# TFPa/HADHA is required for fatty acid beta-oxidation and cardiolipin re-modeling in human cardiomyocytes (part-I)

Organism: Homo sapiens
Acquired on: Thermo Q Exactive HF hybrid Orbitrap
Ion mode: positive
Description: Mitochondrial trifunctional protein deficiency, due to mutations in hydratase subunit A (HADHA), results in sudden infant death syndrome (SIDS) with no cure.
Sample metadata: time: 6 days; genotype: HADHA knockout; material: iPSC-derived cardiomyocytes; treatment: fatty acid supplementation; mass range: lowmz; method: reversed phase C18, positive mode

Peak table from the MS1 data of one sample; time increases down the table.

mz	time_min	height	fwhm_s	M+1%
927.7765	11.45	3.1e5	4	51
936.8886	11.45	2.5e5	4	35
350.2542	11.45	2.1e5	9	-
1042.9725	11.45	2.0e5	4	-
432.2378	11.45	1.9e5	4	-
129.1022	11.46	6.1e5	10	-
663.4526	11.46	2.7e5	2	-
130.1640	11.46	3.3e5	15	-
301.1944	11.46	2.0e5	12	-
304.2106	11.47	2.6e5	2	-
192.0735	11.47	1.9e5	8	-
886.7911	11.48	1.7e6	5	-
950.9108	11.48	1.0e6	4	70
990.9413	11.48	9.8e5	4	66
935.8744	11.48	6.8e5	5	-
964.9248	11.48	6.6e5	5	-
135.0838	11.48	5.9e5	6	-
989.8501	11.48	4.6e5	6	62
986.9018	11.48	4.4e5	5	38
978.9334	11.48	4.0e5	4	-
132.1382	11.49	1.0e6	23	-
889.8404	11.51	4.1e5	5	-
842.7652	11.51	2.5e5	3	-
368.2701	11.51	2.8e5	24	-
195.1227	11.51	2.7e5	19	-
214.1160	11.51	2.0e5	8	-
214.1188	11.51	2.0e5	3	-
132.1382	11.52	9.2e5	2	5
214.1087	11.52	2.5e5	3	-
214.0635	11.52	2.2e5	4	-
213.2325	11.52	2.2e5	4	-
579.2925	11.52	2.2e5	3	29
142.9963	11.52	2.1e5	6	-
214.9519	11.52	2.1e5	4	-
130.1534	11.53	2.8e5	4	-
841.7619	11.54	4.4e5	3	-
867.7781	11.54	4.2e5	4	64
894.7925	11.54	2.7e5	1	-
206.8939	11.54	1.9e5	5	-
339.2361	11.54	1.9e5	14	-
130.1613	11.54	6.1e5	13	-
579.5342	11.54	2.0e5	6	-
862.8224	11.55	9.1e5	5	69
214.0990	11.55	9.0e5	13	-
836.8067	11.55	8.2e5	4	63
1011.9142	11.55	6.2e5	4	30
940.8691	11.55	2.6e5	2	-
984.8943	11.56	1.3e6	9	75
214.1015	11.56	1.0e6	21	-
195.1573	11.56	2.9e5	4	-
795.7774	11.56	4.9e5	6	-
780.7814	11.56	4.3e5	4	58
808.7894	11.58	6.3e5	7	-
745.6262	11.58	6.0e5	3	72
367.3362	11.58	4.5e5	4	-
135.1167	11.59	2.6e6	3	-
287.2732	11.59	1.9e6	4	-
259.2419	11.59	1.6e6	5	-
181.1759	11.59	1.6e6	5	-
229.1950	11.59	1.3e6	5	-
247.2420	11.59	1.0e6	5	-
181.4266	11.59	9.5e5	5	-
1010.9111	11.59	8.2e5	6	-
245.2264	11.59	7.7e5	4	-
129.1022	11.59	7.6e5	8	-
176.1514	11.59	7.5e5	2	-
163.1480	11.59	7.1e5	5	-
752.7264	11.59	6.5e5	4	-
271.2419	11.59	6.4e5	6	-
737.6953	11.59	5.6e5	2	-
131.0854	11.59	5.4e5	5	-
165.1638	11.59	4.9e5	3	-
181.1707	11.59	2.5e6	5	-
707.6708	11.59	2.5e6	4	46
257.2262	11.59	2.5e6	5	-
189.1637	11.59	1.9e6	5	11
219.2107	11.59	1.7e6	5	-
233.2264	11.59	1.4e6	5	-
181.4215	11.59	1.4e6	5	-
205.1951	11.59	1.3e6	5	-
133.1011	11.59	9.6e5	5	-
313.2887	11.59	9.5e5	5	-
360.8284	11.59	9.4e5	3	-
751.7075	11.59	7.8e5	3	-
188.0542	11.59	6.5e5	6	-
241.1951	11.59	5.6e5	2	-
419.3149	11.59	5.1e5	4	-
181.6728	11.59	2.6e5	5	-
204.1829	11.59	2.5e5	3	-
809.7938	11.60	5.0e5	5	-
121.1012	11.60	3.0e5	5	-
367.4082	11.61	1.1e6	4	-
447.3467	11.61	6.1e5	5	-
231.2105	11.61	2.0e5	4	-
215.1794	11.62	1.3e6	5	-
273.2575	11.62	1.3e6	4	-
285.2575	11.62	1.2e6	4	21
217.1950	11.62	1.2e6	5	-
725.7751	11.62	9.1e5	4	-
201.1638	11.62	8.0e5	5	-
